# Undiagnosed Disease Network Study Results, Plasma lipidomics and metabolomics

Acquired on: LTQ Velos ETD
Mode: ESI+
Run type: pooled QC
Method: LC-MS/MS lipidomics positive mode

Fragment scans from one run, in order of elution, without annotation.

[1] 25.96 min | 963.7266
strong (>30%): 655.610
medium (5-30%): 945.908 347.281 291.263
weak (<5%): 946.913

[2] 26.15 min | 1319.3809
strong (>30%): 1319.389
medium (5-30%): 1310.113 1303.781 1303.030 1302.177 1301.319 1275.388 1269.881 1256.930 1241.338 1234.808 1230.734 1198.330 1063.226 1009.120 995.737 991.358 886.035 775.761 640.802 547.682
weak (<5%): 1259.470

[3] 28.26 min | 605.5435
strong (>30%): 548.559 530.593 341.380 340.363 339.348 322.347 321.343 320.325 319.338 267.312
medium (5-30%): 531.564 512.559

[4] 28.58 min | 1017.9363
strong (>30%): 649.634 369.342
medium (5-30%): 647.629 565.525 493.490
weak (<5%): 737.751 729.665

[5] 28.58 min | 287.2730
strong (>30%): 231.203 217.195 205.191 203.190 189.166 175.154 161.147 147.130 135.110
medium (5-30%): 259.274 177.229 165.160 163.202 137.124 133.083 123.098 119.150 109.122 107.102 95.117 81.081
weak (<5%): 269.312

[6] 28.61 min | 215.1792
strong (>30%): 187.175 173.112 159.131 145.119 133.096 121.094 119.112
medium (5-30%): 197.242 147.085 135.170 107.115

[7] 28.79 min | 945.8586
strong (>30%): 945.849 929.002 927.953 648.647 647.652 646.663 645.548 603.571 602.566 601.614
medium (5-30%): 927.105 887.019 885.781 884.912 673.774 672.745 671.637 604.539 576.552 575.494 574.511 573.495

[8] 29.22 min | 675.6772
strong (>30%): 307.321 306.270 305.255
medium (5-30%): 658.645 370.420 369.363
weak (<5%): 657.673 524.324 371.460

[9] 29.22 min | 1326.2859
strong (>30%): 1326.289 1311.396 1310.484 1309.499 1297.731 1269.168 1267.766 1184.971 873.810 674.778
medium (5-30%): 1296.735 1284.291 1281.163 1263.869 1261.863 1197.822 1098.761 1078.879 919.938 801.003 673.852 658.492

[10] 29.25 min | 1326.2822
strong (>30%): 1326.290
medium (5-30%): 1317.368 1315.143 1309.199 1308.323 1297.233 1296.126 1292.700 1278.281 1276.036 1267.031 1266.129 1145.735 1142.278 1104.333 943.982 713.460 690.574 675.740 674.823 673.772 657.775

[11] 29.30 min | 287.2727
strong (>30%): 287.271 231.193 203.174 175.159
medium (5-30%): 259.288 245.276 217.195 205.233 191.146 189.208 179.184 177.167 165.201 163.159 161.145 149.151 147.143 135.112 133.104 121.095 95.116 81.087

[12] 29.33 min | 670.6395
strong (>30%): 653.559 652.596 370.325
medium (5-30%): 635.469 634.845 611.376 610.467 583.319 532.543 414.331 411.351 397.392 371.403 369.380 312.355 311.328 303.289 285.335 283.289
weak (<5%): 626.624 609.857 392.976

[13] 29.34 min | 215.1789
strong (>30%): 187.226 173.169 159.098 145.135 133.104 121.072 105.077
medium (5-30%): 197.076 147.162 135.158 131.149 109.037 107.133 81.091
weak (<5%): 198.190 155.146 141.093 93.117

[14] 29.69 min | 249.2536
strong (>30%): 132.157 118.140
medium (5-30%): 231.167

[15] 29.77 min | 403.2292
strong (>30%): 283.263
medium (5-30%): 284.267
weak (<5%): 384.229

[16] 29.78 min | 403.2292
strong (>30%): 284.291 283.283
medium (5-30%): 385.295 329.136
weak (<5%): 384.344 343.073

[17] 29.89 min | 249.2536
strong (>30%): 132.116
medium (5-30%): 231.127 118.107

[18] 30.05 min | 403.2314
strong (>30%): 283.264
medium (5-30%): 384.229 284.267

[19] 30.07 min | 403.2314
strong (>30%): 284.287 283.323
medium (5-30%): 385.320 343.117 329.177
weak (<5%): 386.253 384.298 361.131

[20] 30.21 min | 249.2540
strong (>30%): 132.138
medium (5-30%): 231.151 118.126

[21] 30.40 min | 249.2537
strong (>30%): 132.157
medium (5-30%): 231.154 118.142

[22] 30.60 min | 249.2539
strong (>30%): 132.165
medium (5-30%): 231.140 118.095

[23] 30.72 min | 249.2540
strong (>30%): 132.091
medium (5-30%): 231.148 118.115

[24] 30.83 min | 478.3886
strong (>30%): 478.387 461.292
medium (5-30%): 460.391 459.523 443.304 442.497 436.328 434.253 421.269 420.245 419.189 418.266 393.067
weak (<5%): 462.042 435.299 433.406 432.297 417.492 416.235 415.090 391.253 293.252

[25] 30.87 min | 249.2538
strong (>30%): 132.120
medium (5-30%): 231.157 118.120

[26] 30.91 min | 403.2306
strong (>30%): 329.149 284.268 283.270
medium (5-30%): 385.299 384.346 342.979
weak (<5%): 386.312 361.249 345.111

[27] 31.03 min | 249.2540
strong (>30%): 132.131
medium (5-30%): 231.178 118.146

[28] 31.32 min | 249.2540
strong (>30%): 132.098
medium (5-30%): 231.116 118.138

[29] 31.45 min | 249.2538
strong (>30%): 132.100
medium (5-30%): 231.108 118.116

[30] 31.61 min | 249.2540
strong (>30%): 132.116 118.110
medium (5-30%): 231.105

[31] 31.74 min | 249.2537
strong (>30%): 132.170
medium (5-30%): 231.148 118.142

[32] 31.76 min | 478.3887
strong (>30%): 478.386 461.305
medium (5-30%): 460.433 443.258 437.186 421.189 420.305 419.163 418.237
weak (<5%): 469.316 442.292 435.291 434.308 417.342 416.308 415.333 393.223 391.297 390.433 365.247 348.299 251.244

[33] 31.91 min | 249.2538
strong (>30%): 132.143
medium (5-30%): 231.153 118.140

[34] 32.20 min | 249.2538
strong (>30%): 132.083
medium (5-30%): 231.165 118.118

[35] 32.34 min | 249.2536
strong (>30%): 132.075
medium (5-30%): 231.110 118.114

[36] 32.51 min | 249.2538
strong (>30%): 132.120
medium (5-30%): 231.134 118.122

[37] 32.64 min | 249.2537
strong (>30%): 132.097
medium (5-30%): 231.217 118.108

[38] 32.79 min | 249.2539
strong (>30%): 132.096
medium (5-30%): 231.126 118.109

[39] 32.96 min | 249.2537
strong (>30%): 132.126
medium (5-30%): 231.150 118.103

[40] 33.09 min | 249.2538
strong (>30%): 132.110
medium (5-30%): 231.117 118.089

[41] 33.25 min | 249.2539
strong (>30%): 132.112
medium (5-30%): 231.189 118.137

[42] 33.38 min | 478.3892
strong (>30%): 461.331 460.455 419.256 418.260
medium (5-30%): 469.562 459.443 443.252 442.416 435.293 434.323 432.507 421.180 420.325 417.394 415.231 397.211 393.213 391.207 377.233 347.139 337.384 307.047

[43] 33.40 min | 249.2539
strong (>30%): 132.164
medium (5-30%): 231.138 118.108

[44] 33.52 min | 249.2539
strong (>30%): 132.147
medium (5-30%): 231.191 118.143

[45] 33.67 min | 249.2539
strong (>30%): 132.113
medium (5-30%): 231.138 118.096

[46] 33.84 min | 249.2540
strong (>30%): 132.134
medium (5-30%): 231.176 118.108

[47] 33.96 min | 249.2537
strong (>30%): 132.127
medium (5-30%): 231.155 118.124

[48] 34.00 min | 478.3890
strong (>30%): 478.396 461.357
medium (5-30%): 460.423 459.496 443.293 421.201 420.209 419.270 418.398 393.078
weak (<5%): 442.224 435.430 434.333 433.435 432.396 417.431 397.262 394.180 391.401 365.279 361.273 337.254
